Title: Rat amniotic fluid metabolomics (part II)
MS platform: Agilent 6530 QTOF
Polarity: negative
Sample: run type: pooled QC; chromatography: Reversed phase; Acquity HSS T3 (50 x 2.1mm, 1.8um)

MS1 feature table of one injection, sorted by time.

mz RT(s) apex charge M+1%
249.149 1041 1.0e3 - -
194.082 1043 1.4e3 - -
187.134 1043 1.1e3 - -
225.064 1043 1.1e3 - -
134.891 1044 1.5e3 - -
956.975 1045 9.9e2 - -
361.163 1046 2.3e3 1 23
329.152 1046 1.1e3 - -
229.877 1047 9.4e2 - -
129.973 1048 1.2e3 - -
257.819 1051 1.6e3 - -
429.123 1051 9.6e2 - -
439.152 1052 1.1e3 - -
541.337 1053 1.9e3 - -
531.308 1053 1.0e3 - -
152.979 1053 1.5e3 - -
173.926 1054 1.4e3 - -
215.870 1054 1.3e3 - -
178.971 1054 1.2e3 - -
217.867 1054 9.7e2 - -
131.945 1054 1.4e3 - -
238.932 1055 1.1e3 - -
269.841 1055 9.9e2 - -
300.902 1057 1.6e3 - -
235.924 1058 1.0e3 - -
215.869 1059 1.8e3 - -
385.215 1059 9.7e2 - -
496.274 1059 1.2e3 - -
417.227 1059 1.0e3 - -
201.889 1060 1.2e3 - -
170.942 1060 9.4e2 - -
207.932 1060 1.3e3 - -
178.971 1060 1.2e3 - -
280.623 1061 1.1e3 2 57
361.163 1062 1.6e3 1 23
230.955 1062 1.0e3 - -
146.936 1063 1.3e3 - -
238.080 1063 1.0e3 - -
498.289 1066 1.4e3 - -
217.866 1066 1.2e3 - -
280.620 1066 1.1e3 - -
219.847 1070 1.7e3 - -
221.946 1070 3.1e3 - -
239.903 1071 9.5e2 - -
279.866 1072 1.4e3 - -
170.870 1072 1.0e3 - -
280.624 1073 1.1e3 - -
230.955 1073 1.0e3 - -
178.971 1074 1.1e3 - -
293.176 1076 1.5e3 - -
178.966 1076 1.1e3 - -
279.869 1077 1.0e3 - -
207.930 1079 1.1e3 - -
162.839 1079 2.5e3 - -
215.165 1079 1.7e3 - -
515.313 1079 1.2e3 - -
243.162 1079 1.1e3 - -
525.344 1080 1.8e3 1 39
225.065 1080 1.1e3 - -
309.171 1082 1.1e3 - -
267.848 1083 1.3e3 - -
207.934 1084 1.2e3 - -
203.885 1084 9.9e2 - -
235.859 1085 9.4e2 - -
238.932 1085 1.0e3 - -
269.840 1086 1.2e3 - -
136.862 1087 1.0e3 - -
187.874 1088 1.1e3 - -
207.933 1089 1.3e3 - -
219.847 1089 1.6e3 - -
263.165 1089 1.1e3 - -
221.843 1090 1.2e3 - -
178.966 1090 1.1e3 - -
187.874 1090 1.0e3 - -
207.836 1091 2.2e3 - -
265.852 1091 1.8e3 - -
201.887 1093 1.2e3 - -
92.928 1093 1.3e3 - -
281.867 1093 1.0e3 - -
541.337 1094 5.2e3 1 33
531.309 1094 2.6e3 1 37
255.822 1094 1.7e3 - -
233.862 1095 1.4e3 - -
207.930 1095 1.2e3 - -
170.871 1096 1.0e3 - -
650.139 1099 1.1e3 1 52
132.943 1099 9.8e2 - -
682.152 1099 1.2e3 - -
146.933 1100 1.3e3 - -
281.865 1101 9.5e2 - -
345.208 1101 1.2e3 - -
287.078 1103 1.0e3 - -
631.240 1103 2.2e3 1 56
219.848 1104 1.4e3 - -
238.078 1104 1.2e3 - -
956.976 1105 1.0e3 - -
146.937 1106 1.1e3 - -
283.111 1107 9.9e2 - -
132.946 1107 1.0e3 - -
225.063 1107 1.0e3 - -
128.953 1108 9.7e2 - -
207.934 1108 1.1e3 - -
267.851 1109 1.1e3 - -
136.890 1109 1.0e3 - -
582.275 1109 9.6e2 - -
219.846 1110 1.7e3 - -
267.848 1111 1.0e3 - -
238.930 1111 1.0e3 - -
201.889 1111 1.6e3 - -
283.116 1111 1.2e3 - -
440.888 1111 1.0e3 - -
582.271 1112 1.1e3 - -
270.206 1114 1.0e3 - -
238.076 1114 1.0e3 - -
257.819 1115 1.5e3 - -
146.938 1116 1.2e3 - -
104.954 1116 1.4e3 - -
541.337 1117 5.0e3 1 31
170.869 1117 9.9e2 - -
531.309 1118 2.7e3 1 44
280.622 1118 1.8e3 - -
431.220 1118 1.6e3 - -
267.849 1118 1.3e3 - -
235.923 1118 1.2e3 - -
225.065 1118 1.2e3 - -
136.892 1119 9.5e2 - -
300.902 1119 1.3e3 - -
224.062 1120 3.1e3 - -
134.891 1120 2.0e3 - -
395.243 1120 1.4e3 1 36
230.955 1120 1.1e3 - -
283.111 1121 1.8e3 - -
207.934 1124 1.1e3 - -
300.901 1124 1.1e3 - -
128.951 1124 9.4e2 - -
154.984 1124 1.1e3 - -
232.914 1125 1.8e3 - -
173.926 1125 1.6e3 - -
146.935 1126 1.3e3 - -
187.875 1127 1.1e3 - -
291.161 1127 1.0e3 - -
288.620 1127 9.8e2 - -
170.943 1128 1.0e3 - -
349.166 1129 4.2e3 1 21
393.229 1130 1.1e3 - -
280.620 1131 1.3e3 - -
217.865 1131 1.1e3 - -
207.933 1131 1.0e3 - -
178.964 1131 9.7e2 - -
136.893 1134 1.1e3 - -
329.850 1134 9.6e2 - -
627.284 1136 2.3e3 1 43
609.325 1136 2.0e3 1 36
280.622 1137 1.4e3 - -
599.297 1137 1.0e3 - -
233.862 1138 1.9e3 - -
229.181 1138 1.3e3 - -
269.843 1139 9.7e2 - -
238.079 1139 1.1e3 2 24
464.300 1140 2.7e3 - -
211.917 1140 1.2e3 - -
217.868 1140 9.8e2 - -
368.889 1140 9.6e2 - -
102.957 1141 4.0e3 - -
136.892 1141 1.0e3 - -
225.062 1142 1.1e3 - -
279.867 1142 1.4e3 - -
207.931 1143 1.1e3 - -
281.865 1143 9.6e2 - -
225.064 1144 1.2e3 - -
525.344 1145 1.0e3 - -
387.287 1145 1.9e3 - -
235.858 1146 1.1e3 - -
508.873 1146 9.4e2 - -
192.929 1146 9.8e2 - -
267.849 1147 1.1e3 - -
232.916 1149 2.1e3 - -
203.885 1149 9.8e2 - -
132.941 1149 9.8e2 - -
230.954 1149 9.5e2 - -
235.860 1151 9.7e2 - -
257.819 1151 1.4e3 - -
235.924 1153 1.0e3 - -
129.973 1153 1.0e3 - -
217.866 1154 1.1e3 - -
187.875 1154 1.1e3 - -
257.179 1154 9.3e2 - -
219.847 1154 1.6e3 - -
235.924 1154 1.1e3 - -
136.892 1154 1.1e3 - -
257.175 1154 9.4e2 - -
269.839 1155 1.3e3 - -
146.934 1155 1.3e3 - -
238.931 1155 1.0e3 - -
238.080 1155 1.1e3 - -
294.885 1156 9.7e2 - -
265.851 1157 1.1e3 - -
132.938 1158 9.5e2 - -
282.100 1158 1.8e3 - -
440.888 1158 1.1e3 - -
